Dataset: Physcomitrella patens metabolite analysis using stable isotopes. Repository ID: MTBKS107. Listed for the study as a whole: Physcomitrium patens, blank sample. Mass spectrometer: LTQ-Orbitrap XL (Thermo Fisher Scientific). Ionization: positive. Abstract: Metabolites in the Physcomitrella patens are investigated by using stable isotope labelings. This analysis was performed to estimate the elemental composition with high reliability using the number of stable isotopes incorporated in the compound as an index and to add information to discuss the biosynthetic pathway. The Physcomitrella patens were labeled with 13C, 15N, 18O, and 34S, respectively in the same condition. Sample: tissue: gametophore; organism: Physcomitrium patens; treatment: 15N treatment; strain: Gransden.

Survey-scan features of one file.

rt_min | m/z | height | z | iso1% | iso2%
7.12 | 530.057 | 6.5e4 | - | - | -
7.12 | 419.939 | 6.4e4 | - | - | -
7.12 | 319.967 | 6.0e4 | - | - | -
7.12 | 275.980 | 5.5e4 | - | - | -
7.12 | 327.952 | 3.9e4 | - | - | -
7.12 | 135.029 | 3.6e4 | - | - | -
7.12 | 320.974 | 3.4e4 | - | - | -
7.12 | 356.111 | 3.3e4 | - | - | -
7.12 | 291.020 | 3.2e4 | - | - | -
7.15 | 461.200 | 1.7e5 | 1 | 18 | -
7.15 | 233.946 | 1.2e5 | - | - | -
7.15 | 277.936 | 6.8e4 | 1 | 13 | -
7.15 | 286.925 | 5.0e4 | - | - | -
7.15 | 456.171 | 4.5e4 | - | - | -
7.15 | 154.002 | 4.3e4 | - | - | -
7.15 | 415.194 | 3.6e4 | - | - | -
7.19 | 234.954 | 4.3e4 | - | - | -
7.19 | 205.133 | 4.1e4 | - | - | -
7.19 | 318.962 | 3.2e4 | - | - | -
7.22 | 171.149 | 1.4e5 | - | - | -
7.22 | 274.972 | 5.1e4 | - | - | -
7.22 | 237.019 | 3.9e4 | - | - | -
7.22 | 230.978 | 2.8e4 | 1 | 23 | -
7.22 | 227.979 | 2.8e4 | - | - | -
7.22 | 184.977 | 2.7e4 | - | - | -
7.26 | 172.977 | 1.3e5 | - | - | -
7.26 | 401.178 | 3.0e4 | - | - | -
7.30 | 182.985 | 1.8e5 | 1 | 5 | -
7.30 | 311.082 | 1.2e5 | 1 | 12 | 5
7.30 | 342.176 | 3.0e4 | - | - | -
7.34 | 314.145 | 1.3e5 | - | - | -
7.34 | 216.967 | 2.6e4 | - | - | -
7.41 | 258.123 | 2.7e4 | - | - | -
7.41 | 306.997 | 2.6e4 | - | - | -
7.45 | 259.120 | 4.0e4 | - | - | -
7.49 | 283.102 | 3.8e4 | 1 | 12 | -
7.53 | 241.050 | 4.1e4 | - | - | -
7.62 | 279.970 | 5.6e4 | 1 | 8 | -
7.62 | 172.956 | 3.0e4 | - | - | -
7.66 | 251.016 | 4.0e4 | - | - | -
